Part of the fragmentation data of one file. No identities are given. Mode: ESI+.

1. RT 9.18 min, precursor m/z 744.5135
(101.0963 54)
(101.0979 75)
(103.0761 47)
(129.0939 28)
(133.0870 78)
(133.0888 65)
(145.1226 35)
(145.1245 37)
(145.1264 42)
(146.0970 27)
(147.1015 26)
(168.1070 27)
(178.1109 25)
(206.1379 24)
(271.7032 24)
(324.8907 25)
(333.7026 24)
(377.2718 29)
(448.3053 25)
(732.1622 27)
(744.5157 100)
(744.5200 26)

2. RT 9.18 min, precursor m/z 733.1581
(101.0613 39)
(101.0979 18)
(101.0994 22)
(117.0928 36)
(133.0870 45)
(133.0888 80)
(133.0907 53)
(145.1226 19)
(147.1034 38)
(213.1460 20)
(325.2040 20)
(730.8159 19)
(730.8201 20)
(730.8287 18)
(730.8329 40)
(731.1491 29)
(731.1534 24)
(731.1577 100)
(731.1619 19)
(731.1662 61)
(731.4867 62)
(731.4995 41)

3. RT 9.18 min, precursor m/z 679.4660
(99.0821 56)
(101.0629 44)
(101.0963 46)
(102.0710 64)
(103.0761 55)
(103.0777 98)
(105.0914 54)
(117.0928 47)
(133.0870 100)
(133.0888 48)
(145.1245 91)
(189.1486 49)
(189.1530 67)
(321.2097 44)
(418.9533 39)
(430.0589 43)
(441.9075 43)
(563.3790 41)
(607.7366 40)
(675.4679 45)
(677.4531 57)
(677.4572 40)

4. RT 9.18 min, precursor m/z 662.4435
(101.0979 27)
(101.0994 42)
(102.0678 39)
(103.0761 41)
(103.0777 44)
(117.0911 48)
(133.0870 93)
(133.0888 100)
(145.1245 48)
(145.1264 24)
(147.1034 35)
(177.1147 30)
(177.1168 28)
(191.1294 25)
(217.1303 26)
(220.1492 29)
(269.1565 24)
(372.2669 25)
(376.0634 25)
(390.2422 32)
(431.9420 24)
(499.3370 27)

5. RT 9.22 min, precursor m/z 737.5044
(102.0710 32)
(103.0745 57)
(133.0870 31)
(135.0889 22)
(145.1226 25)
(149.0996 25)
(177.1126 28)
(177.1168 28)
(177.1189 30)
(250.0884 30)
(250.1884 44)
(270.1789 31)
(316.7166 22)
(338.2705 26)
(390.2640 41)
(506.8299 23)
(574.3884 28)
(721.4476 48)
(735.5441 27)
(737.4954 69)
(737.4997 100)
(737.5082 38)

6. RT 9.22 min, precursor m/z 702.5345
(99.1199 28)
(104.0459 10)
(111.1176 18)
(114.1346 12)
(133.0888 43)
(177.1168 10)
(185.1579 11)
(597.4490 2)
(605.4247 5)
(685.4973 9)
(685.5345 15)
(702.5406 100)

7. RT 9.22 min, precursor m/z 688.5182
(131.0711 2)
(132.0717 6)
(133.0888 43)
(134.0019 1)
(134.0879 2)
(177.1147 6)
(178.1151 1)
(265.1659 2)
(354.2276 2)
(459.2793 2)
(459.3301 2)
(503.3033 12)
(503.3104 14)
(504.3071 8)
(671.4940 7)
(673.5103 2)
(688.5251 100)

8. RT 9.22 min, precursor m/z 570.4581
(131.0711 15)
(133.0870 22)
(134.0934 12)
(177.1147 22)
(309.1967 11)
(315.2924 13)
(316.2978 11)
(353.2319 10)
(372.2334 8)
(451.1035 12)
(498.2394 9)
(516.2619 10)
(553.1783 4)
(553.4348 100)
(553.4683 6)
(554.4427 24)
(557.2556 3)
(568.4465 4)
(570.4564 93)

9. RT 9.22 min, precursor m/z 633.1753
(101.0597 29)
(101.0963 55)
(103.0761 50)
(103.0793 21)
(133.0870 25)
(133.0888 100)
(133.0907 26)
(145.1226 24)
(145.1245 44)
(145.1264 40)
(147.1053 23)
(177.1147 21)
(263.7063 37)
(265.1685 25)
(323.9002 22)
(353.2586 22)
(420.2676 26)
(441.7846 27)
(462.0741 21)
(463.0564 21)
(626.7657 23)
(629.1615 22)

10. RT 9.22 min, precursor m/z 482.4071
(95.0869 10)
(119.0883 9)
(126.9715 10)
(127.1496 10)
(133.0888 10)
(134.0934 15)
(209.1391 10)
(231.9782 11)
(283.1761 39)
(283.1788 22)
(283.1815 19)
(465.3750 66)
(465.3784 39)
(465.3818 100)
(465.3852 34)
(465.3886 20)
(466.3266 10)
(466.3846 29)
(466.3880 9)
(482.4061 46)
(482.4095 21)
(482.4130 13)

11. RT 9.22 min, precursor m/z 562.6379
(103.0745 32)
(103.0761 56)
(103.0777 32)
(117.0928 22)
(133.0888 100)
(133.0907 26)
(147.1015 24)
(235.1565 24)
(237.1332 23)
(287.2085 22)
(308.8939 26)
(315.2111 25)
(319.2217 22)
(351.7396 24)
(353.2438 24)
(354.7363 21)
(394.1855 24)
(428.2584 22)
(450.7981 21)
(461.7685 23)
(556.0327 23)
(560.8837 28)

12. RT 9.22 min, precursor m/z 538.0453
(101.0613 47)
(133.0870 100)
(133.0888 44)
(133.0907 44)
(177.1126 80)
(177.1147 39)
(177.1168 39)
(191.1294 36)
(210.1160 37)
(235.1589 38)
(250.7611 82)
(263.7037 61)
(307.7285 36)
(439.3102 36)
(454.7963 50)
(480.8246 45)
(527.8774 74)
(527.8846 63)
(528.3785 36)
(528.3858 42)
(530.8551 47)
(536.3892 48)

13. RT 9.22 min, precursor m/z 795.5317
(101.0581 32)
(101.0613 24)
(133.0870 61)
(133.0888 100)
(133.0925 30)
(145.1264 28)
(147.1034 35)
(158.0980 41)
(177.1126 29)
(221.1351 37)
(282.2010 31)
(386.9402 34)
(390.2796 35)
(394.2513 27)
(454.2977 36)
(554.3832 37)
(593.6042 33)
(793.6052 24)
(795.5295 36)
(795.5340 37)
(795.5385 29)
(795.5429 40)

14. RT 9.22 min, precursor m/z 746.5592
(99.1167 13)
(109.0781 13)
(111.1193 5)
(113.1340 8)
(117.0962 15)
(123.1193 12)
(131.0711 13)
(133.0888 10)
(134.0916 12)
(141.1636 10)
(177.1105 11)
(315.2924 5)
(397.2378 13)
(592.1382 8)
(662.4218 13)
(713.4097 8)
(729.5519 4)
(744.4640 9)
(746.5566 14)
(746.5610 100)
(746.5653 78)
(746.5696 40)

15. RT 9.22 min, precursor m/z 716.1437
(101.0613 53)
(101.0963 48)
(101.0994 81)
(103.0761 55)
(117.0928 17)
(129.0939 21)
(131.1073 15)
(133.0888 100)
(145.1226 33)
(147.1034 15)
(191.1294 17)
(205.1476 17)
(351.7544 19)
(359.2478 19)
(450.6505 14)
(461.8228 18)
(474.6662 14)
(708.8165 33)
(714.4949 68)
(714.5034 75)
(716.1517 50)

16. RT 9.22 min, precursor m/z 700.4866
(101.0597 39)
(101.0979 100)
(102.0694 31)
(103.0777 45)
(109.0765 38)
(117.0945 31)
(131.0711 29)
(131.0892 44)
(133.0870 93)
(133.0888 50)
(133.0907 33)
(145.1226 29)
(145.1245 65)
(177.1126 38)
(189.1465 40)
(189.1508 35)
(189.1530 34)
(205.1453 28)
(337.9160 54)
(694.1510 30)
(700.4897 61)
(700.4939 59)

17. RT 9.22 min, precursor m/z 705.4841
(101.0963 73)
(101.0979 43)
(102.0694 32)
(131.0711 49)
(133.0870 100)
(145.1245 35)
(145.1264 38)
(145.1283 33)
(147.1053 48)
(177.1147 36)
(191.1294 41)
(194.1231 32)
(357.2528 41)
(364.9008 31)
(395.9538 36)
(441.3031 31)
(701.7115 31)
(703.1146 36)
(703.1188 36)
(703.4540 31)
(703.4666 36)
(703.4708 85)

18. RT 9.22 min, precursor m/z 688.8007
(101.0613 49)
(101.0963 46)
(101.0979 96)
(101.0994 31)
(103.0761 68)
(103.0777 42)
(109.0765 40)
(133.0852 50)
(133.0888 62)
(133.0907 47)
(134.0916 35)
(145.1245 55)
(145.1264 32)
(147.1034 48)
(177.1147 29)
(177.1168 36)
(245.1598 29)
(337.7418 32)
(344.8798 28)
(687.1284 28)
(687.1326 100)
(687.1367 49)

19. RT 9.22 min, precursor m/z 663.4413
(101.0629 27)
(101.0963 26)
(101.0979 45)
(117.0911 21)
(124.0838 27)
(133.0852 41)
(133.0870 29)
(133.0888 100)
(145.1226 47)
(145.1245 48)
(147.1015 31)
(203.1651 32)
(221.1398 21)
(342.9807 21)
(360.7410 22)
(375.0130 22)
(415.3031 23)
(432.2771 24)
(442.7916 23)
(465.5114 21)
(616.4354 24)
(661.7956 21)

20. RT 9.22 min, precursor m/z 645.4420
(101.0613 71)
(101.0979 100)
(101.1010 43)
(102.0694 31)
(103.0745 58)
(133.0852 39)
(133.0870 31)
(133.0888 68)
(145.1245 37)
(218.1491 38)
(315.7247 30)
(323.2151 42)
(323.9827 32)
(329.2145 36)
(352.2525 38)
(367.9227 30)
(394.7787 35)
(453.8195 31)
(478.5058 37)
(499.3441 31)
(638.8942 31)
(642.1898 36)

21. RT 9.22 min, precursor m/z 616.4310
(101.0963 52)
(101.0979 55)
(101.0994 38)
(103.0777 83)
(129.0939 43)
(133.0870 57)
(133.0888 100)
(145.1226 46)
(145.1245 32)
(145.1264 28)
(177.1168 32)
(177.1189 39)
(189.1508 34)
(205.1476 33)
(280.2003 27)
(290.8676 31)
(300.2209 25)
(337.2163 27)
(344.2344 33)
(371.2706 26)
(425.3039 34)
(475.0002 28)

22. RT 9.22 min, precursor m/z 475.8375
(102.0678 37)
(107.0706 11)
(117.0945 18)
(133.0870 100)
(133.0888 31)
(155.0981 35)
(177.1126 47)
(177.1147 58)
(199.1332 47)
(221.1375 56)
(221.1398 65)
(223.0639 5)
(239.1548 17)
(277.2008 33)
(309.1912 25)
(309.1967 22)
(353.2230 29)
(384.2343 63)
(393.7589 31)
(397.2473 24)
(441.2733 28)

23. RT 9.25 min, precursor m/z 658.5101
(99.1183 15)
(111.1193 23)
(133.0870 11)
(133.0907 13)
(134.0916 8)
(299.2059 9)
(309.1912 10)
(359.2897 11)
(641.4812 14)
(641.4892 21)
(642.4822 8)
(642.4902 11)
(656.4969 5)
(658.5068 48)
(658.5190 100)

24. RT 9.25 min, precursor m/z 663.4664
(177.1168 18)
(422.1194 19)
(439.2937 19)
(541.2789 20)
(583.4490 17)
(663.4634 88)
(663.4675 100)
(663.4716 25)

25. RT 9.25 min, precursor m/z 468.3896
(133.0870 7)
(133.0888 18)
(177.1105 4)
(177.1147 7)
(177.1168 4)
(195.1240 4)
(239.1524 4)
(283.1735 27)
(283.1761 100)
(283.1788 75)
(283.1815 21)
(284.1769 6)
(284.1796 7)
(284.1823 11)
(284.1849 8)
(451.3586 5)
(451.3620 6)
(451.3653 10)
(451.3687 6)
(468.3866 4)
(468.3900 13)
(468.3935 5)

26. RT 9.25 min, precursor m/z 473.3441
(393.1539 12)
(439.2473 11)
(473.3416 67)
(473.3450 17)
(473.3484 100)

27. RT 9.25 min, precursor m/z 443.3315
(97.0633 15)
(113.0617 5)
(119.0883 9)
(189.0204 7)
(231.0669 8)
(235.0886 11)
(309.1689 7)
(313.1271 1)
(313.1355 4)
(365.1454 8)
(369.1938 3)
(383.2437 7)
(399.2592 5)
(402.2012 7)
(406.2839 4)
(409.3187 4)
(427.3073 4)
(441.8145 1)
(443.3304 16)
(443.3338 100)
(443.3371 46)

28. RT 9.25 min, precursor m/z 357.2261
(95.0869 88)
(121.0658 100)
(121.0676 66)
(139.0779 26)
(139.0835 35)
(149.0649 34)
(149.0726 28)
(153.0933 29)
(167.0718 98)
(181.0927 35)
(195.0644 43)
(195.0688 26)
(195.1417 31)
(199.0997 23)
(224.1414 24)
(241.1507 29)
(251.1266 25)
(269.1409 34)
(283.1602 31)
(297.2029 32)
(297.2056 25)
(297.2084 31)

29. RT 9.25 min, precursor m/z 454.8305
(133.0852 33)
(133.0870 47)
(133.0888 100)
(155.1001 24)
(161.1186 13)
(168.1090 22)
(177.1168 24)
(213.2267 13)
(214.2247 31)
(219.1235 35)
(221.1422 22)
(243.1573 28)
(249.1771 16)
(251.9537 16)
(301.2705 26)
(309.1884 4)
(362.2252 42)
(362.3966 35)
(362.7276 14)
(379.1895 3)
(381.6676 28)

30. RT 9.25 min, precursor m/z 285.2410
(111.1193 47)
(117.0928 37)
(137.1372 48)
(159.1389 100)
(211.2055 51)
(229.2186 15)
(229.2210 43)
(229.2354 82)
(230.2222 43)
(285.2435 66)

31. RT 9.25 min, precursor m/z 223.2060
(95.0869 18)
(105.0720 28)
(106.0787 20)
(107.0869 20)
(109.1045 21)
(116.0639 20)
(120.0923 18)
(121.1023 23)
(121.1058 21)
(123.0824 23)
(125.0980 27)
(129.1281 33)
(129.1298 20)
(130.1320 19)
(137.1353 17)
(139.1133 24)
(153.1304 15)
(167.1454 20)
(167.1474 17)
(205.1974 21)
(223.2055 49)
(223.2079 100)

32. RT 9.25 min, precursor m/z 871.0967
(101.0613 25)
(101.0963 64)
(101.0979 52)
(103.0745 40)
(103.0761 67)
(103.0793 33)
(133.0870 100)
(133.0888 89)
(133.0925 26)
(134.0952 47)
(145.1245 60)
(145.1264 39)
(147.1015 31)
(147.1034 44)
(177.1168 25)
(209.1436 32)
(233.1784 31)
(266.1962 25)
(456.7969 28)
(555.1127 35)
(871.1033 38)
(871.1080 31)

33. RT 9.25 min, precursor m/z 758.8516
(101.0613 36)
(101.0947 21)
(101.0963 75)
(101.0979 29)
(117.0945 25)
(131.1109 21)
(133.0870 100)
(133.0888 23)
(145.1207 25)
(145.1226 25)
(145.1245 35)
(147.1053 30)
(239.1524 19)
(241.1728 23)
(299.2141 25)
(333.2438 22)
(396.9449 21)
(439.8105 20)
(482.3297 24)
(572.7157 19)
(753.2555 20)
(758.8434 27)

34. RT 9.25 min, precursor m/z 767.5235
(101.0629 21)
(101.0979 62)
(124.0820 24)
(133.0888 89)
(133.0907 40)
(145.1245 53)
(145.1264 29)
(147.1034 32)
(190.1519 40)
(203.1674 23)
(425.2811 23)
(490.6600 23)
(564.3884 25)
(765.4965 22)
(765.5183 100)
(765.5227 41)
(765.5270 74)
(765.5314 30)
(765.5402 27)
(766.0168 31)
(766.0212 92)
(767.5178 25)

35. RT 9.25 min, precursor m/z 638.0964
(101.0613 36)
(101.0963 75)
(101.0979 100)
(101.0994 46)
(103.0761 44)
(117.0945 42)
(129.0921 29)
(131.0910 36)
(133.0870 76)
(133.0888 99)
(145.1226 44)
(145.1245 63)
(145.1264 48)
(147.1015 34)
(189.1530 33)
(191.1316 29)
(203.1696 35)
(278.7104 31)
(347.2580 29)
(461.3135 31)
(636.4520 33)
(638.0996 63)

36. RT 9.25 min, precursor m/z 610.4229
(101.0963 74)
(101.0979 100)
(101.1026 31)
(103.0745 20)
(117.0928 21)
(127.0766 21)
(133.0870 51)
(133.0888 19)
(133.0907 36)
(145.1245 25)
(177.1126 35)
(290.8622 21)
(303.1991 24)
(316.3877 19)
(323.2407 27)
(330.2073 22)
(334.2311 22)
(362.9263 28)
(388.9259 21)
(427.3008 19)
(477.3140 23)
(533.3776 20)

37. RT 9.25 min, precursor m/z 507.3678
(102.0678 76)
(102.0694 46)
(103.0761 100)
(103.0777 43)
(131.1091 50)
(133.0870 45)
(143.1060 39)
(221.1422 55)
(235.1589 39)
(243.1573 47)
(265.1685 49)
(309.1967 57)
(310.2229 44)
(316.2303 50)
(379.7282 48)
(406.2425 71)
(406.2489 63)
(419.2315 40)
(498.8534 50)
(498.8640 39)
(499.3653 82)
(499.8598 39)

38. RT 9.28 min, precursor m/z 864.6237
(97.1022 18)
(101.0963 26)
(117.0928 35)
(127.1496 23)
(131.0729 16)
(133.0852 17)
(133.0870 56)
(133.0888 22)
(133.0907 30)
(133.0943 15)
(134.0971 18)
(143.1098 20)
(169.2029 15)
(213.2267 13)
(257.2462 25)
(257.2614 15)
(309.1939 13)
(864.6138 41)
(864.6184 30)
(864.6230 30)
(864.6277 100)
(864.6324 96)

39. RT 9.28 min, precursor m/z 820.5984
(99.1183 3)
(99.1199 4)
(103.0761 4)
(113.1323 7)
(127.1514 3)
(128.1530 4)
(131.0892 4)
(133.0834 6)
(133.0852 12)
(133.0870 35)
(133.0888 32)
(133.0907 15)
(134.0898 5)
(177.1168 3)
(206.1492 4)
(803.5816 6)
(804.5719 4)
(818.5997 3)
(820.5903 26)
(820.5994 100)
(820.6039 44)
(820.6084 23)

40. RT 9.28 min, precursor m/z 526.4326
(133.0870 31)
(133.0888 15)
(177.1126 16)
(327.2019 12)
(327.2048 12)
(328.2089 10)
(328.2118 13)
(509.3982 24)
(509.4053 41)
(509.4089 100)
(509.4124 59)
(509.4160 30)
(510.3937 12)
(510.4044 14)
(510.4080 17)
(510.4116 28)
(510.4152 24)
(511.4082 10)
(526.4261 18)
(526.4297 21)
(526.4333 86)
(526.4370 92)

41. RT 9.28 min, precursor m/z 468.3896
(133.0852 3)
(133.0870 3)
(133.0888 8)
(134.0916 2)
(177.1147 6)
(177.1168 4)
(283.1761 24)
(283.1788 100)
(284.1743 3)
(284.1796 12)
(284.1823 4)
(451.3586 3)
(451.3620 8)
(451.3653 11)
(451.3687 5)
(468.3900 12)
(468.3935 17)

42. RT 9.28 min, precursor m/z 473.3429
(109.0649 4)
(339.1430 2)
(354.0759 3)
(473.3416 24)
(473.3450 72)
(473.3484 100)

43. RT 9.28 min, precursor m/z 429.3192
(348.1626 2)
(429.3153 15)
(429.3186 75)
(429.3219 100)
(429.3251 28)

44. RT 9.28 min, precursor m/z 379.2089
(305.1200 7)
(379.2080 48)
(379.2111 47)
(379.2141 100)

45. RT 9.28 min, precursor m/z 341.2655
(340.3285 1)
(341.2650 87)
(341.2679 100)
(341.2708 86)
(341.2737 48)
(341.2766 13)

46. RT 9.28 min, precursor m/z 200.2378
(116.1440 13)
(116.1457 12)
(155.1453 2)
(200.2386 100)
(200.2408 54)

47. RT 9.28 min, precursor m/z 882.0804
(101.0613 22)
(101.0979 100)
(102.0710 13)
(103.0777 76)
(129.0939 17)
(131.1073 24)
(131.1109 27)
(133.0888 76)
(145.1264 76)
(147.1015 21)
(161.1206 13)
(177.1147 38)
(191.1294 27)
(879.6080 15)
(879.6220 54)
(880.1142 95)

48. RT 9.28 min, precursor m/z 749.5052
(101.0629 22)
(101.0979 93)
(103.0761 65)
(104.0813 17)
(115.0786 22)
(117.0928 29)
(124.0838 30)
(129.0939 34)
(133.0870 100)
(145.1264 62)
(147.1034 60)
(173.1206 18)
(175.1350 19)
(177.1105 21)
(177.1147 20)
(189.1508 21)
(191.1316 32)
(249.1746 23)
(373.7716 23)
(381.9826 19)

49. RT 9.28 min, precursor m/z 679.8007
(101.0963 76)
(101.0979 26)
(101.0994 30)
(103.0761 29)
(127.0766 23)
(133.0870 86)
(133.0888 100)
(145.1226 40)
(147.1053 25)
(202.1236 23)
(233.1422 23)
(234.1664 23)
(271.7058 35)
(361.9125 24)
(372.2669 29)
(383.2654 23)
(386.7537 27)
(390.2828 22)
(411.3065 29)
(432.8128 22)
(463.0734 27)
(478.8204 28)

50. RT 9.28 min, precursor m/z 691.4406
(101.0597 34)
(101.0979 100)
(101.0994 50)
(103.0761 35)
(103.0777 43)
(104.0862 30)
(119.0848 37)
(129.0921 30)
(129.0975 27)
(133.0870 56)
(133.0888 54)
(145.1264 32)
(273.1873 43)
(300.2099 32)
(300.7222 42)
(335.2025 32)
(369.2121 28)
(433.2995 29)
(465.3102 29)
(671.7561 28)
(689.4916 39)
(689.4999 34)

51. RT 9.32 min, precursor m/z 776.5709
(111.1176 21)
(133.0870 68)
(133.0907 57)
(521.3984 20)
(693.0107 20)
(759.5574 35)
(760.5551 11)
(776.5805 100)

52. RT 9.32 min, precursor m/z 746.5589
(117.0945 11)
(133.0870 26)
(133.0888 13)
(134.0952 13)
(177.1126 21)
(177.1147 7)
(183.2127 11)
(327.1962 10)
(364.8465 19)
(635.3323 7)
(642.4141 20)
(729.0611 4)
(731.5508 8)
(744.4683 2)
(746.5610 100)
(746.5653 43)
(746.5696 42)

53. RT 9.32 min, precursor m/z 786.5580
(99.0805 25)
(101.0963 27)
(101.0979 30)
(103.0761 38)
(113.0600 51)
(113.0617 100)
(115.0752 22)
(117.0569 21)
(129.0921 52)
(131.1055 32)
(133.0742 27)
(134.0898 29)
(247.1954 21)
(391.2855 57)
(452.8000 27)
(454.8131 27)
(464.2882 36)
(495.0066 36)
(513.3577 37)
(526.3354 25)
(541.8857 26)
(786.5516 30)

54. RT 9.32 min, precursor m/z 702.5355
(111.1193 6)
(125.1316 9)
(127.1496 3)
(133.0834 7)
(133.0870 26)
(133.0888 14)
(136.0881 7)
(161.1166 5)
(177.1147 6)
(299.8678 7)
(367.2168 6)
(503.3104 7)
(513.2395 3)
(548.0833 5)
(685.5056 10)
(685.5263 3)
(686.5114 7)
(702.5281 30)
(702.5322 35)
(702.5364 33)
(702.5406 100)
(702.5448 25)

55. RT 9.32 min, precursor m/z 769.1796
(101.0613 29)
(103.0761 21)
(103.0777 31)
(117.0569 24)
(133.0870 24)
(133.0888 38)
(135.0926 21)
(145.1207 31)
(149.0244 27)
(149.0263 100)
(150.0273 25)
(193.0502 21)
(193.0524 21)
(235.1565 32)
(294.2002 22)
(381.2540 24)
(387.2853 21)
(425.2746 22)
(490.4535 39)
(563.3527 26)
(769.1823 49)
(769.1866 78)

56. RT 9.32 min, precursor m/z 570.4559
(97.1007 5)
(113.1340 5)
(113.1357 6)
(117.0928 7)
(133.0870 14)
(133.1016 5)
(215.1115 5)
(265.1659 6)
(378.3345 5)
(421.3665 5)
(509.4017 8)
(553.4311 27)
(553.4348 54)
(553.4385 21)
(554.4279 13)
(554.4390 7)
(554.4427 6)
(555.4366 6)
(555.4441 7)
(570.4564 73)
(570.4602 100)
(570.4639 41)

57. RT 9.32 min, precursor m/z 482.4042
(97.1022 17)
(133.0888 15)
(134.0898 13)
(177.1126 13)
(283.1788 24)
(399.3793 9)
(414.1767 6)
(465.3818 100)
(465.4330 11)
(466.3846 28)
(467.3919 12)
(482.3991 21)

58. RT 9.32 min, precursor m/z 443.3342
(105.0736 6)
(109.0715 4)
(147.1207 6)
(175.0806 8)
(253.1088 3)
(257.1372 7)
(278.1514 3)
(309.1745 8)
(409.2580 5)
(443.3304 26)
(443.3338 41)
(443.3371 100)

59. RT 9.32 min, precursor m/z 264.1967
(108.0819 5)
(119.0383 6)
(120.0473 80)
(121.0467 19)
(137.0484 100)
(138.0511 5)
(139.1431 3)
(152.0743 64)
(153.0737 7)
(264.1992 91)

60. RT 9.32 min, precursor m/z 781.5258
(101.0581 32)
(115.0769 44)
(117.0928 39)
(127.0801 35)
(133.0870 51)
(133.0888 49)
(145.1245 26)
(213.1413 47)
(327.8998 44)
(337.2366 28)
(404.7755 24)
(413.0262 54)
(416.0344 30)
(431.7943 32)
(439.2871 29)
(489.8203 45)
(504.3249 32)
(634.6832 24)
(690.6996 40)
(781.5205 34)
(781.5250 76)
(781.5338 100)

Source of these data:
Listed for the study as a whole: Penicillium atramentosum, Vibrio cholerae O1 biovar El Tor
Instrument: timsTOF fleX
Preparation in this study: LC-TIMS-MS/MS and MALDI-TIMS-qTOF imaging on a timsTOF fleX; samples at 1 mg/mL in methanol.
Sample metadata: method: timsTOF fleX
Dataset: TIMSCONVERT Raw Data LC-TIMS-MS/MS MALDI-TIMS-qTOF-DD MAALDI-TIMS-qTOF-IMS
